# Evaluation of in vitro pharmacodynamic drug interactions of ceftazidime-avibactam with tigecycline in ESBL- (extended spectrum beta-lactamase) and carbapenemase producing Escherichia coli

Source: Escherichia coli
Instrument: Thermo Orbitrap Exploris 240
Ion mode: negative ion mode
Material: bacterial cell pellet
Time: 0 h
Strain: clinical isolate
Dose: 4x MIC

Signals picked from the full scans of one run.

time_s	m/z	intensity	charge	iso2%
377	153.0607	1.7e5	-	-
377	347.0788	1.6e5	-	-
377	325.0909	9.3e4	-	-
377	172.8323	3.3e5	-	-
377	293.9174	2.7e5	-	-
377	296.0693	1.8e5	1	-
377	356.1720	1.7e5	-	-
377	212.0164	1.3e5	-	-
377	290.9225	1.1e5	-	-
377	162.9401	1.0e5	-	-
377	105.0510	9.4e4	-	-
378	61.0182	2.1e6	-	-
378	134.8651	4.9e5	-	-
379	195.8554	1.1e6	-	-
379	132.8680	8.5e5	-	-
379	73.0296	5.1e5	-	-
379	254.0803	1.9e5	1	29
379	202.0292	1.4e5	-	-
379	281.0992	2.0e6	1	2
379	437.2146	1.4e5	1	-
380	353.9678	4.0e5	1	62
380	351.9708	3.5e5	1	-
380	136.8634	2.1e5	-	-
380	88.0405	9.6e4	-	-
380	357.9633	8.3e4	-	-
380	61.0181	2.1e6	-	-
382	61.0182	2.0e6	-	-
384	141.0171	2.0e6	-	-
385	197.8524	2.4e6	1	-
385	156.9911	5.4e5	-	-
385	123.9022	2.4e5	-	-
385	89.0245	8.3e5	-	-
386	173.8314	4.3e5	1	-
387	132.8680	6.9e5	-	-
387	171.8344	4.6e5	-	-
387	201.8484	4.2e5	-	-
387	61.0181	2.2e6	-	-
388	156.9910	6.0e5	-	-
389	195.8554	2.2e6	-	-
389	199.8513	3.8e5	-	-
389	106.0412	3.3e5	-	-
389	223.7985	1.3e5	-	-
389	178.8233	8.4e4	-	-
390	141.0171	2.0e6	-	-
390	175.8285	1.5e5	-	-
390	187.1090	1.2e5	1	-
390	176.8263	6.5e5	-	-
390	132.8680	6.5e5	-	-
390	171.8347	4.5e5	-	-
390	170.8383	7.9e4	-	-
391	180.9237	9.8e4	-	-
392	91.0302	7.9e4	-	-
393	73.0296	5.2e5	-	-
393	217.1195	8.8e4	-	-
394	61.0181	2.1e6	-	-
394	132.8680	6.8e5	-	-
394	187.8612	8.7e4	-	-
395	173.8314	4.2e5	-	-
395	160.0618	8.6e4	-	-
396	170.0921	4.0e5	-	-
396	134.8948	1.4e5	-	-
397	221.8007	1.1e5	-	-
397	132.8680	6.8e5	-	-
397	125.9005	9.8e4	-	-
398	156.9911	5.6e5	-	-
398	61.9891	1.0e5	-	-
398	168.8403	1.0e5	-	-
399	73.0296	5.6e5	-	-
400	61.0182	2.0e6	-	-
400	121.0886	3.1e5	-	-
400	106.0412	4.5e5	-	-
404	106.0412	2.6e5	-	-
405	171.8344	3.0e5	-	-
405	288.1931	3.0e5	1	-
405	291.1676	1.1e5	1	-
405	264.1486	1.8e5	1	40
407	304.0975	8.2e4	-	-
408	61.0182	2.1e6	-	-
408	116.0718	1.3e6	-	-
408	73.0296	6.5e5	-	-
409	213.1247	4.9e5	1	13
409	137.1047	4.0e5	-	-
410	132.8680	6.3e5	-	-
410	83.0252	4.0e5	-	-
410	106.0412	3.8e5	-	-
410	156.9912	4.2e5	-	-
411	136.8634	1.6e5	-	-
412	61.0183	2.0e6	-	-
413	61.0182	2.1e6	-	-
413	146.9661	1.5e6	-	-
413	121.0297	4.6e5	1	-
413	198.0750	1.1e5	-	-
415	179.0473	8.8e4	-	-
415	73.0296	6.9e5	1	-
415	203.0918	3.0e5	-	-
415	172.8324	2.9e5	-	-
415	65.0146	2.2e5	-	-
415	171.8344	1.9e5	-	-
415	60.0182	1.0e5	-	-
415	135.8950	8.4e4	-	-
416	356.1721	1.6e5	1	-
417	120.0853	4.3e5	1	15
417	219.0656	1.3e5	-	-
417	136.8918	2.5e5	-	-
418	83.0252	3.4e5	-	-
418	134.8948	8.4e5	-	-
418	132.8680	6.4e5	-	-
418	179.0383	1.2e5	-	-
418	143.0351	9.5e4	-	-
419	106.0412	3.6e5	-	-
419	194.9060	2.2e5	-	-
419	116.9287	1.3e5	-	-
420	119.9471	1.5e5	-	-
420	210.9318	8.9e4	-	-
421	61.0182	1.8e6	-	-
421	167.8369	2.4e5	-	-
421	208.9348	2.4e5	-	-
421	163.8406	2.3e5	-	-
421	209.9492	2.2e5	1	17
421	165.8376	2.1e5	-	-
421	169.8340	2.1e5	-	-
421	171.0663	1.6e5	1	-
421	187.1090	1.2e5	-	-
421	190.8595	1.1e5	-	-
421	60.0195	9.1e4	-	-
421	192.8565	8.9e4	-	-
421	171.8320	8.5e4	-	-
421	286.9121	8.4e4	-	-
422	103.0402	8.9e4	-	-
423	61.0182	2.1e6	-	-
424	127.0014	2.1e5	-	-
424	187.0100	1.3e5	-	-
424	318.1575	9.1e4	-	-
425	141.0171	2.2e6	-	-
425	156.9911	7.1e5	-	-
425	173.8314	4.6e5	-	-
427	61.0182	2.0e6	-	-
427	179.0383	1.3e5	-	-
427	158.9393	1.0e5	-	-
428	83.0252	3.6e5	-	-
430	156.9910	8.8e5	-	-
430	114.0562	1.6e6	-	-
430	136.8634	2.1e5	-	-
430	267.1464	1.4e5	1	-
430	253.9159	7.9e4	-	-
431	201.0761	1.6e5	-	-
432	247.9230	3.1e5	1	-
432	194.8778	9.4e4	-	-
432	256.9344	2.9e5	-	-
433	252.9398	5.9e5	-	-
433	137.1047	4.0e5	-	-
433	261.0846	1.3e5	-	-
433	118.0696	1.2e5	-	-
433	249.9200	3.9e5	1	38
433	277.1195	1.1e5	1	-
433	217.0499	9.8e4	-	-
433	196.0593	9.7e4	-	-
433	192.8809	8.3e4	-	-
434	114.0562	1.9e6	1	-
434	123.9022	2.4e5	-	-
434	170.8285	1.1e5	-	-
434	60.0180	1.1e5	-	-
435	156.9910	9.4e5	-	-
435	254.9368	7.6e5	1	-
435	61.0181	2.1e6	-	-
435	240.9698	4.5e5	1	-
435	258.9326	1.5e5	-	-
437	173.8314	5.4e5	-	-
437	244.9654	1.7e5	-	-
437	217.0032	1.1e6	-	-
437	195.8554	1.1e6	-	-
437	202.0265	3.1e5	-	-
437	247.9438	1.3e5	-	-
437	229.0831	1.2e5	-	-
437	232.9756	1.0e5	-	-
438	197.8524	1.3e6	1	29
438	156.9911	9.7e5	1	-
438	132.8680	8.4e5	-	-
438	234.9760	3.2e5	-	-
438	201.8484	2.2e5	-	-
438	283.0287	1.2e5	-	-
438	249.9409	8.6e4	-	-
438	121.0886	8.1e5	-	-
438	195.8107	5.8e5	-	-
438	242.9666	2.4e5	-	-
438	236.9714	1.3e5	-	-
438	231.9787	9.0e4	-	-
439	235.9738	4.4e5	1	-
439	187.8612	3.3e5	-	-
439	189.8582	2.1e5	-	-
439	169.8336	1.8e5	-	-
440	261.8925	4.6e5	-	-
440	365.8960	3.5e5	-	-
440	136.8633	3.2e5	-	-
440	367.8929	3.2e5	-	-
440	299.8662	2.6e5	-	-
440	263.8895	2.5e5	-	-
440	297.8692	2.3e5	-	-
440	106.0412	1.6e5	-	-
440	369.8900	1.1e5	-	-
440	91.0303	9.5e4	-	-
440	301.8633	7.9e4	-	-
440	61.0181	2.1e6	1	-
440	201.8022	7.9e5	-	-
440	193.8157	4.4e5	-	-
440	171.8321	9.8e4	-	-
441	61.0181	2.1e6	-	-
441	132.8680	1.5e6	-	-
441	92.9281	2.4e5	-	-
441	190.8594	1.6e5	-	-
441	166.8333	1.2e5	-	-
441	192.8565	1.2e5	-	-
441	157.8629	1.0e5	-	-
442	176.8263	2.4e6	-	-
442	134.8948	1.7e6	-	-
442	174.8272	1.4e6	-	-
442	153.8688	8.3e5	-	-
442	155.8658	5.6e5	-	-
442	136.8919	4.6e5	-	-
442	175.8284	4.2e5	-	-
442	178.8233	2.5e5	-	-
442	191.8578	1.1e5	-	-
442	172.7994	1.1e5	-	-
442	210.9463	1.1e5	-	-
442	154.8690	9.7e4	-	-
442	158.8470	3.8e5	-	-
442	189.8616	2.6e5	-	-
442	206.9747	1.6e5	-	-
442	193.8541	8.8e4	-	-
443	259.8163	8.7e5	-	-
443	134.8651	8.0e5	-	-
443	186.9248	3.7e5	-	-
443	219.8456	3.3e5	-	-
443	221.8426	2.1e5	-	-
443	191.8588	1.7e5	-	-
443	169.8340	1.6e5	-	-
443	253.8270	1.5e5	-	-
443	256.8221	1.5e5	-	-
443	258.8192	1.5e5	1	40
443	216.9252	8.2e4	-	-
443	261.8133	7.9e4	-	-
443	61.0182	2.1e6	-	-
443	159.9057	9.8e5	1	10
443	194.9061	2.4e5	-	-
443	179.9558	1.8e5	-	-
443	213.8799	9.4e4	-	-
444	168.8400	1.3e5	-	-
446	174.9641	8.2e4	-	-
447	132.8865	9.7e5	-	-
447	166.8352	9.7e5	-	-
447	154.9339	2.7e5	-	-
447	134.8838	1.7e5	-	-
447	337.8985	8.1e4	-	-
447	61.0182	1.7e6	-	-
448	167.8347	1.3e6	-	-
448	206.0494	2.0e5	-	-
448	146.8669	1.0e5	-	-
448	170.9114	8.8e4	-	-
448	94.9252	9.4e5	-	-
448	161.8425	8.5e5	-	-
448	159.8454	7.6e5	-	-
448	152.9368	2.8e5	1	-
448	311.9122	2.5e5	-	-
448	170.8294	1.4e5	-	-
448	259.9209	1.4e5	-	-
449	286.9121	6.9e5	-	-
449	300.9682	4.3e5	-	-
449	209.9343	4.0e5	1	31
449	288.9091	2.5e5	-	-
449	336.8987	2.3e5	-	-
449	364.8899	9.7e4	-	-
449	287.9117	9.4e4	-	-
450	210.9318	1.6e6	-	-
450	293.1761	1.4e6	1	-
450	167.8346	1.4e6	-	-
450	330.9192	1.3e6	1	43
450	173.8314	7.0e5	-	-
450	278.9751	4.6e5	-	-
450	220.9712	3.6e5	-	-
450	171.0665	3.2e5	-	-
450	329.1529	3.0e5	1	36
450	241.0015	2.0e5	-	-
450	166.9840	1.9e5	-	-
450	277.9780	1.7e5	1	30
450	265.0378	1.6e5	-	-
450	169.8316	1.5e5	-	-
450	328.1688	1.4e5	-	-
450	236.1056	1.2e5	-	-
450	404.9423	1.0e5	-	-
450	251.9812	1.0e5	-	-
450	360.9353	1.0e5	1	-
450	236.9282	7.9e4	-	-
450	92.9281	1.5e6	-	-
450	61.0182	1.5e6	-	-
450	276.9780	1.2e6	-	-
450	94.9252	1.0e6	-	-
450	312.9086	1.0e6	1	41
450	172.9581	8.4e5	-	-
450	258.9212	7.5e5	-	-
450	232.9248	5.2e5	-	-
450	276.9317	5.2e5	-	-
450	215.0330	4.1e5	-	-
450	329.9229	3.1e5	-	-
450	275.9817	3.0e5	-	-
450	241.0307	2.9e5	-	-
450	154.9476	2.4e5	-	-
450	254.9388	2.3e5	-	-
450	234.9312	2.2e5	-	-
450	196.9945	2.2e5	-	-
450	222.9909	1.9e5	-	-
450	197.0569	1.9e5	-	-
450	135.8950	1.7e5	-	-
450	222.9682	1.5e5	-	-
450	217.0300	1.4e5	-	-
450	299.9718	1.2e5	-	-
450	440.9925	1.1e5	-	-
450	253.9418	1.0e5	-	-
450	328.9591	9.6e4	-	-
450	221.1549	9.5e4	-	-
450	212.9287	8.6e4	-	-
450	233.9244	8.1e4	-	-
451	250.9817	1.0e6	1	40
451	252.9418	6.1e5	-	-
451	173.0044	4.4e5	-	-
451	313.9601	3.0e5	-	-
451	321.9508	2.3e5	-	-
451	175.8285	2.3e5	-	-
451	319.0079	1.9e5	-	-
451	175.0014	1.8e5	-	-
451	319.9540	1.6e5	-	-
451	431.1274	1.5e5	-	-
451	262.0166	1.4e5	-	-
451	284.0040	1.4e5	-	-
451	323.9486	1.2e5	-	-
451	317.9528	1.1e5	-	-
451	306.0768	1.1e5	-	-
451	308.9378	1.1e5	-	-
451	173.9576	1.0e5	-	-
451	202.9606	8.6e4	-	-
452	180.0668	1.2e6	1	-
452	314.9579	1.0e6	-	-
452	222.0636	8.6e5	-	-
452	316.9549	6.6e5	-	-
452	185.0836	5.7e5	-	-
452	260.0194	3.5e5	-	-
452	244.0455	2.3e5	-	-
452	96.9222	1.7e5	-	-
452	174.9644	1.7e5	-	-
452	70.9462	1.6e5	-	-
452	318.9520	1.5e5	-	-
452	300.0410	1.3e5	-	-
452	280.9380	1.2e5	-	-
452	411.1372	9.0e4	-	-
452	130.9575	8.9e4	-	-
452	310.9348	8.3e4	-	-
452	246.0426	7.9e4	-	-
452	132.8680	7.8e5	-	-
452	224.0606	2.9e5	-	-
452	203.1039	2.7e5	-	-
452	169.0604	1.7e5	-	-
452	243.0277	1.2e5	-	-
452	72.9432	9.5e4	-	-
453	315.9565	2.7e5	-	-
453	199.0458	2.4e5	-	-
453	356.9159	9.1e4	-	-
453	200.9513	8.8e4	-	-
453	368.0384	8.7e4	-	-
453	140.9761	8.4e4	-	-
453	229.0831	1.6e6	1	-
453	280.0096	7.0e5	1	72
453	231.0719	1.9e5	-	-
453	251.9454	1.5e5	-	-
453	380.9059	1.2e5	1	-
453	268.9015	1.1e5	-	-
453	434.8931	9.6e4	-	-
453	154.0607	9.6e4	-	-
453	96.9698	9.3e4	-	-
453	277.1194	8.6e4	-	-
453	251.1039	8.0e4	-	-
454	198.9545	1.4e6	-	-
454	133.0523	6.1e5	-	-
454	197.9581	3.7e5	-	-
454	185.0569	2.0e5	-	-
454	199.9541	1.7e5	1	-
455	257.9249	1.8e5	-	-
455	217.0199	9.1e4	-	-
455	117.0195	7.9e5	-	-
455	275.9354	1.4e5	-	-
455	277.9315	1.2e5	-	-
456	292.9460	1.0e5	-	-
458	173.0820	9.8e4	-	-
458	128.8923	2.3e6	-	-
458	89.0245	8.5e5	-	-
458	144.8699	1.0e5	-	-
459	182.9302	1.4e6	-	-
459	224.0405	3.4e5	-	-
459	133.8872	1.2e5	-	-
459	223.0441	9.7e4	-	-
460	156.0435	1.3e6	1	38
460	302.0178	9.1e4	-	-
